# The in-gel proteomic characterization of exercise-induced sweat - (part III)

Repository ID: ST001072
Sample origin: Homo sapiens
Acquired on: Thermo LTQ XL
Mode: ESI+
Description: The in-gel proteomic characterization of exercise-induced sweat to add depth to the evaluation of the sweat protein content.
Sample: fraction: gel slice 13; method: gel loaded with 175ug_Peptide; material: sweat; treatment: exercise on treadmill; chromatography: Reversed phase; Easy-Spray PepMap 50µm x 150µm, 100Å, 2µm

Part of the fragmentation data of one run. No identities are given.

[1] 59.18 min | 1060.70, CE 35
579.61:266 669.45:614 718.03:346 791.53:169 807.56:206 808.65:216 850.14:195 1042.02:999 1043.47:337

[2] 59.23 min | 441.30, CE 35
150.05:287 293.17:308 315.12:999 388.33:495 398.22:501 403.24:298 414.17:599 422.45:346 423.78:971 425.66:560

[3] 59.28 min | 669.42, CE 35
243.09:276 271.14:265 287.24:326 331.16:384 391.31:211 419.26:999 435.38:467 463.39:183 557.35:711 597.46:438

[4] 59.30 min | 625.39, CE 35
243.26:140 271.17:248 287.19:574 331.26:173 375.14:661 391.20:396 419.37:181 513.29:999 553.35:466 554.43:144

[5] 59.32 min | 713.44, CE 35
287.20:419 375.36:434 391.30:226 419.44:240 435.23:439 463.36:999 479.32:515 601.41:553 641.42:476 642.41:281

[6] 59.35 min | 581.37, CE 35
199.11:223 243.15:479 271.18:264 287.14:237 331.30:859 347.32:251 375.30:309 469.35:999 470.44:197 509.47:236

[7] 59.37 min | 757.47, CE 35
331.17:449 375.41:344 419.27:355 420.68:276 463.26:279 479.36:291 507.39:999 523.32:813 645.60:371 685.71:524

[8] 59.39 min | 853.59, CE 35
505.27:392 622.08:517 643.44:357 661.74:470 693.51:334 737.62:738 774.64:398 778.82:476 835.13:484 853.94:999

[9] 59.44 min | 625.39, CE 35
243.19:183 271.19:454 287.13:294 331.17:199 375.30:751 391.25:382 419.31:179 513.26:999 514.39:177 553.42:387

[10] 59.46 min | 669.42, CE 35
271.15:294 287.16:407 331.24:587 375.35:234 391.31:305 419.32:999 435.22:846 463.43:504 557.44:731 597.53:539

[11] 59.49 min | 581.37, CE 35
199.01:157 243.09:359 271.21:144 273.18:97 287.24:165 331.30:599 347.17:382 375.30:150 469.41:999 509.32:410

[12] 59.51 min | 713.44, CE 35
271.21:264 287.14:281 315.25:181 375.40:333 463.37:999 464.37:243 479.23:343 507.45:267 601.44:470 641.22:459

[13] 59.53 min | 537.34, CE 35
199.15:381 215.14:205 271.16:416 287.12:412 303.01:293 331.34:360 425.32:999 465.26:665 519.28:462 520.44:193

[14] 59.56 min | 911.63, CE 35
447.21:162 504.54:207 563.74:351 621.73:234 661.37:681 678.55:276 853.74:999 854.86:243 893.62:275 911.69:272

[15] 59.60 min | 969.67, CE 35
505.41:207 563.76:301 621.33:268 737.41:188 738.49:248 795.81:392 853.77:217 911.78:236 912.94:121 969.82:999

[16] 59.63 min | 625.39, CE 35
271.18:356 287.19:285 331.25:299 347.17:308 375.22:953 391.32:701 419.24:360 513.38:999 553.42:677 597.26:312

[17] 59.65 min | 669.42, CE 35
271.21:268 287.15:301 331.21:215 375.44:182 419.40:999 435.22:267 463.41:483 557.48:717 597.28:179 651.08:235

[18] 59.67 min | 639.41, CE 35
311.32:545 329.14:254 375.02:404 384.40:230 513.38:389 553.42:999 554.36:365 567.86:257 620.67:637 621.58:316

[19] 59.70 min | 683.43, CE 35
375.14:213 419.21:308 435.13:315 463.52:212 557.35:278 597.51:999 598.63:178 625.20:219 647.31:241 664.59:375

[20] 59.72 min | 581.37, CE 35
213.34:142 243.00:190 257.04:153 271.14:278 331.27:999 332.15:164 375.18:237 469.23:949 509.40:205 535.59:144

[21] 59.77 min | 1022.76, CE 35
288.58:340 465.35:323 771.78:332 784.82:395 813.07:806 879.79:393 888.24:493 994.80:554 1005.42:999 1008.33:791

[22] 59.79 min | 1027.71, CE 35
563.50:292 679.38:129 737.65:173 777.41:131 796.68:176 853.85:179 893.81:161 969.64:176 970.87:146 1027.88:999

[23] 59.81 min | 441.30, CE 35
160.95:82 238.73:93 310.82:402 315.22:999 397.33:69 410.14:74 411.12:215 421.13:82 423.25:515 423.88:102

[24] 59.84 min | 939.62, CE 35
503.43:31 597.83:30 763.33:42 821.90:17 835.65:68 836.43:36 850.74:15 877.31:21 893.60:999 894.76:227

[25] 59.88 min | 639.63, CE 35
244.11:424 311.15:908 375.53:333 388.28:705 551.21:394 553.45:945 581.28:526 603.13:357 605.02:293 621.40:999

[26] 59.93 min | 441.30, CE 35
170.68:97 257.32:50 312.01:109 315.17:999 354.88:111 367.37:76 385.30:75 396.77:181 422.69:96 424.92:100

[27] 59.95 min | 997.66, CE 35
661.75:15 835.72:46 893.47:89 894.32:22 909.57:12 951.73:999 952.81:405 961.44:13 980.28:13 997.91:11

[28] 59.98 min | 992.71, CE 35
419.47:269 463.64:281 504.38:223 522.75:446 652.54:606 778.07:316 822.44:419 866.10:467 905.06:391 907.07:999

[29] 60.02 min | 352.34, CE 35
242.50:46 243.99:25 261.26:53 304.99:36 311.25:999 328.64:214 329.43:34 334.25:31 335.27:90 337.23:33

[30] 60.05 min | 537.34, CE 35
271.09:466 287.21:488 325.07:565 425.26:950 465.71:999 477.42:572 481.61:465 500.92:730 508.57:499 521.08:548

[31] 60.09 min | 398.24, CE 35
243.41:162 285.58:290 313.07:191 314.20:486 315.32:235 362.00:252 369.19:160 379.31:885 382.01:291 383.34:999

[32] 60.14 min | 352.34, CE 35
127.06:52 213.00:43 251.28:30 272.65:36 282.13:41 294.15:56 311.20:999 328.33:128 329.16:371 334.39:94

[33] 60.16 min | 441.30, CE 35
171.21:103 301.41:84 311.76:61 315.22:999 341.62:70 385.31:100 386.23:113 413.37:138 422.36:129 423.49:509

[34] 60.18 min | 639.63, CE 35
310.96:81 371.41:175 425.11:87 513.32:130 554.17:126 593.42:92 596.72:126 602.97:148 620.10:88 621.25:999

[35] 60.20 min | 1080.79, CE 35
881.19:229 896.00:218 972.11:637 987.11:136 1012.25:161 1036.48:341 1037.14:151 1044.34:341 1062.40:999 1063.12:140

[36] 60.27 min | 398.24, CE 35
327.11:129 341.06:167 351.20:135 361.44:145 370.88:140 376.21:144 379.41:999 380.27:468 381.31:154 382.71:350

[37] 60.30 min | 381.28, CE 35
267.16:200 285.36:212 307.15:188 335.07:224 345.16:172 353.48:261 362.42:644 363.34:999 365.37:160 381.26:308

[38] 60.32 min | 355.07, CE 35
267.08:999 268.97:30 284.32:35 285.07:117 309.27:28 311.18:43 319.18:42 336.20:43 337.28:89 339.25:42

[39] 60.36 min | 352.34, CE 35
242.16:123 265.08:105 282.35:212 311.26:999 323.70:154 324.37:178 328.46:128 329.09:444 334.14:365 335.37:357

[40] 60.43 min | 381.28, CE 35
183.26:81 241.04:143 334.55:197 337.03:288 337.66:86 339.12:164 352.46:87 362.54:344 363.31:999 364.47:86

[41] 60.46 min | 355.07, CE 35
243.11:59 267.09:999 269.07:24 284.91:102 296.13:36 319.21:22 327.34:35 336.37:47 337.32:154 339.23:52

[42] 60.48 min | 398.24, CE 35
271.16:125 281.93:117 311.33:107 352.17:158 353.28:382 354.15:210 370.36:99 379.37:999 380.37:611 383.11:336

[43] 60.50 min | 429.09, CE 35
341.03:999 355.89:65 358.83:53 382.20:67 385.26:107 393.27:123 400.17:88 401.32:126 410.23:154 411.31:600

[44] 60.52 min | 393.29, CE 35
148.99:60 211.26:45 309.51:51 331.29:62 348.25:44 349.22:43 365.32:158 374.25:275 375.21:302 376.31:999

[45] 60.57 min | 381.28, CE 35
217.30:93 234.87:82 307.39:112 323.37:154 325.31:110 335.09:122 354.38:112 361.17:117 363.14:999 364.30:106

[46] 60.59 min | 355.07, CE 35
267.02:999 284.46:52 285.17:89 309.24:37 319.36:54 327.08:36 335.11:35 337.15:135 338.37:45 339.14:55

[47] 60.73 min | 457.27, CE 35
365.30:145 395.21:185 398.15:182 411.34:220 413.16:271 416.09:227 428.97:218 437.08:238 439.02:999 440.14:238

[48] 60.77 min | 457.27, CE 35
397.09:95 401.11:107 402.25:89 411.31:113 413.20:116 415.43:74 429.24:174 437.29:115 439.09:999 440.32:166

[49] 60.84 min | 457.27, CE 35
316.42:167 372.91:161 398.18:202 411.04:158 413.39:319 415.11:176 429.22:402 437.26:221 438.47:469 439.27:999

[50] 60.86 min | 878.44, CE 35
761.44:179 765.45:460 779.38:92 832.75:89 833.47:92 843.20:125 850.61:407 859.77:325 860.58:999 861.55:736

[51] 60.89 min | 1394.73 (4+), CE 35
932.54:130 959.40:184 1343.66:122 1374.49:394 1378.64:999 1486.14:262 1523.17:184 1566.77:201 1599.62:168 1678.32:145

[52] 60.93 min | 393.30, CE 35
281.08:682 349.38:159 351.93:181 352.88:181 365.04:243 370.41:161 373.46:221 374.62:347 375.26:999 376.36:424

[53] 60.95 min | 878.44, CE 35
747.57:160 761.36:158 765.43:510 833.35:161 834.50:154 843.55:159 850.51:772 859.85:257 860.52:761 861.42:999

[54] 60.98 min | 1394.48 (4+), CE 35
1320.02:123 1343.64:175 1374.37:236 1378.84:999 1413.76:121 1445.91:97 1464.67:101 1485.75:100 1545.88:123 1638.20:278

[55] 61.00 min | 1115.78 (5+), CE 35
964.15:381 1099.68:278 1100.38:223 1102.84:287 1103.49:999 1200.22:220 1229.03:374 1257.38:290 1343.52:260 1344.43:217

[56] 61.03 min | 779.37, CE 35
480.35:233 551.21:289 647.47:108 664.34:418 666.38:381 734.47:123 744.35:128 751.44:246 761.42:594 762.41:999

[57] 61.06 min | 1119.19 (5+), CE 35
758.65:576 969.46:654 1059.65:820 1081.39:678 1098.10:648 1100.35:572 1232.95:601 1261.11:999 1289.76:746 1343.32:887

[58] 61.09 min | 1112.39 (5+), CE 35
958.83:673 1053.23:685 1143.24:573 1171.70:689 1201.56:786 1224.47:968 1225.26:999 1253.29:779 1281.46:510 1334.53:534

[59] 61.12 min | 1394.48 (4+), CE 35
1319.95:106 1343.27:131 1374.53:243 1378.90:999 1445.43:102 1485.98:105 1566.99:182 1600.22:101 1617.06:119 1638.15:118

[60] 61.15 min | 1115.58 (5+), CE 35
1056.17:178 1099.20:293 1100.04:416 1103.29:999 1200.42:259 1213.02:168 1224.49:235 1229.05:186 1241.23:175 1285.84:168

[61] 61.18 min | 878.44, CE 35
761.43:204 765.44:575 779.48:139 833.31:136 842.89:100 843.58:193 850.42:731 859.69:195 860.44:885 861.49:999

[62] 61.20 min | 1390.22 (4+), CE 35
1224.47:365 1316.03:691 1343.69:416 1374.62:774 1480.74:999 1523.70:461 1543.54:414 1561.19:596 1561.89:639 1632.79:365

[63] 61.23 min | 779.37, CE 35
480.23:232 534.30:144 551.37:404 664.31:366 666.45:479 734.33:139 744.46:230 751.31:444 761.31:919 762.32:999

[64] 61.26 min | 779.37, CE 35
480.39:289 534.39:183 551.28:322 636.19:132 664.37:587 666.48:458 744.33:138 751.47:274 761.40:815 762.46:999

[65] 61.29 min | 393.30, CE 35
281.26:455 331.17:66 349.06:77 350.22:72 351.59:188 352.45:121 365.17:249 374.88:999 375.77:170 393.10:95

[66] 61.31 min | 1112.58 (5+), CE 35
932.47:508 958.79:597 1053.19:549 1094.37:562 1095.52:447 1171.94:816 1196.31:999 1224.74:940 1225.54:784 1258.57:603

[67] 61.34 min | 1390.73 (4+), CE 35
1201.87:475 1343.59:475 1370.20:471 1374.86:539 1480.47:999 1481.19:473 1505.45:535 1562.07:456 1594.62:677 1708.95:527

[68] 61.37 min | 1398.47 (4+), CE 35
967.31:362 1323.52:423 1454.01:565 1485.48:587 1491.33:777 1571.83:522 1572.60:488 1604.60:555 1605.51:999 1643.17:351

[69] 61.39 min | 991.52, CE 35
777.47:193 860.50:165 861.48:241 877.58:146 878.57:735 946.58:199 963.67:616 972.80:368 973.65:999 974.58:832

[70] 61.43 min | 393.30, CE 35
281.16:192 349.42:146 351.83:80 352.86:94 365.20:99 373.08:112 374.28:108 374.99:999 376.05:181 393.04:83

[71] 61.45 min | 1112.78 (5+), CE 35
958.92:732 1053.39:719 1094.37:424 1095.14:480 1100.60:429 1171.41:561 1196.19:532 1224.64:685 1225.64:999 1438.57:435

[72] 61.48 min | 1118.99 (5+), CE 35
969.94:393 1081.23:422 1100.58:647 1179.38:584 1204.57:442 1232.60:524 1233.36:999 1289.88:521 1343.38:564 1453.84:412

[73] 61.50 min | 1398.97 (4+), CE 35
1334.32:705 1335.06:798 1349.05:836 1380.00:883 1491.53:734 1571.85:866 1605.42:999 1643.42:962 1686.24:737 1829.80:789

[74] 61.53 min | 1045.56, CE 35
758.58:149 998.70:212 999.85:131 1001.46:216 1015.66:128 1024.87:252 1026.62:491 1027.56:999 1028.68:236 1030.27:159

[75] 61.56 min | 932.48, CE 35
872.93:192 885.81:269 886.57:108 888.79:112 895.83:135 896.94:118 902.53:187 913.68:367 914.46:999 915.48:124

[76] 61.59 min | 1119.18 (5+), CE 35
969.93:521 1059.28:808 1100.33:551 1101.24:703 1203.89:641 1232.91:999 1260.93:618 1348.80:483 1453.66:525 1454.61:469

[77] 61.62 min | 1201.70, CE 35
826.83:291 940.68:279 1141.90:417 1154.80:252 1155.51:248 1171.73:355 1180.21:394 1182.56:473 1183.63:999 1184.66:454

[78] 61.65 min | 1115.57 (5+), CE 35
964.69:243 1056.15:264 1099.33:356 1100.13:708 1103.41:999 1228.71:351 1229.43:483 1257.42:363 1285.82:274 1343.57:384

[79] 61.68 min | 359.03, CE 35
268.38:42 269.17:46 270.07:72 301.00:48 312.88:42 314.49:56 317.95:97 340.27:96 340.98:999 342.19:78

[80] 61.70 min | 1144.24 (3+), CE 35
904.56:207 1058.16:215 1097.88:251 1107.26:201 1123.44:368 1124.37:442 1125.57:999 1126.45:756 1127.66:486 1129.52:204

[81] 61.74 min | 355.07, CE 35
266.96:999 269.11:21 285.00:159 310.29:20 313.93:21 334.96:28 336.87:325 338.01:31 339.06:41 354.93:44

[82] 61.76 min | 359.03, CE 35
212.12:49 269.07:55 269.98:45 271.07:43 314.92:59 317.96:74 326.89:48 340.92:999 342.03:100 358.73:99

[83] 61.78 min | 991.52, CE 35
854.95:147 860.38:151 878.54:725 944.63:218 945.73:230 946.63:240 963.49:430 972.76:908 973.66:999 974.66:625

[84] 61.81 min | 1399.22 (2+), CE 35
1015.79:727 1201.85:702 1315.48:806 1342.93:661 1343.71:769 1380.78:911 1382.60:759 1548.84:703 1572.92:999 1976.60:687

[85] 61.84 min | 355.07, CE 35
267.08:999 284.85:127 310.99:24 313.84:53 326.94:37 334.96:24 336.28:48 336.93:320 338.07:25 339.06:43

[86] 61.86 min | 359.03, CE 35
269.15:59 270.19:116 317.91:120 326.97:47 330.95:49 339.02:66 340.31:117 340.94:999 342.07:91 358.72:114

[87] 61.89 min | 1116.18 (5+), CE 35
1097.55:942 1099.20:957 1103.09:944 1103.83:999 1159.77:587 1175.70:526 1183.38:628 1199.91:638 1229.28:684 1257.34:643

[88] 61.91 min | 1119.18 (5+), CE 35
1072.66:725 1093.40:959 1100.19:746 1100.82:667 1101.54:954 1151.19:965 1161.60:689 1203.83:859 1255.81:999 1261.42:877

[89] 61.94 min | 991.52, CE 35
878.49:856 892.51:251 944.70:246 955.08:333 956.43:249 963.52:500 972.10:280 972.74:999 973.55:640 974.56:952

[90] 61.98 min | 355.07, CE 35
267.02:999 284.95:151 308.80:22 310.32:18 311.03:37 313.91:22 336.82:279 337.85:30 339.03:58 354.98:52

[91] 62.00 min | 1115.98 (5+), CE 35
964.24:462 1056.07:408 1091.26:344 1094.88:353 1097.47:999 1099.39:974 1169.48:271 1184.68:375 1257.35:333 1267.77:347

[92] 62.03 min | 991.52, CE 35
877.42:231 878.44:999 892.53:278 944.68:332 956.52:266 963.54:634 972.73:699 973.67:867 974.65:673 979.44:270

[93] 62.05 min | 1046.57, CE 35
888.42:150 986.39:198 999.58:386 1000.97:201 1002.09:179 1003.24:283 1009.62:202 1027.61:999 1028.57:995 1033.71:246

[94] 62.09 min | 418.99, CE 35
325.08:43 373.24:46 378.00:43 382.91:37 390.95:43 398.84:51 400.86:999 401.89:64 403.09:50 418.66:104

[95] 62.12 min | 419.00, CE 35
325.02:45 376.99:38 377.81:68 382.88:61 398.85:64 400.01:45 400.97:999 401.85:65 403.12:82 418.98:47

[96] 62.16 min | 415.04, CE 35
327.04:999 370.86:48 373.96:94 376.94:51 378.91:116 395.00:69 396.20:65 396.91:608 397.99:117 414.87:78

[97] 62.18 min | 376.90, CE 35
280.87:320 298.93:92 334.93:47 335.95:69 340.85:80 356.94:77 358.26:219 358.95:999 359.89:46 376.71:107

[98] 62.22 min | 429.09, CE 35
341.01:999 356.91:35 358.91:40 374.92:186 384.91:57 387.80:120 390.73:64 392.68:198 410.83:910 411.81:124

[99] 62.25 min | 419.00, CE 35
330.09:46 372.93:41 375.01:40 377.92:88 382.90:95 400.01:44 400.93:999 401.89:68 403.03:146 418.74:140

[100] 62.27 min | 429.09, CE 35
340.93:999 358.14:67 374.71:149 382.89:56 387.92:105 390.91:61 392.90:205 410.81:963 411.85:197 428.69:142
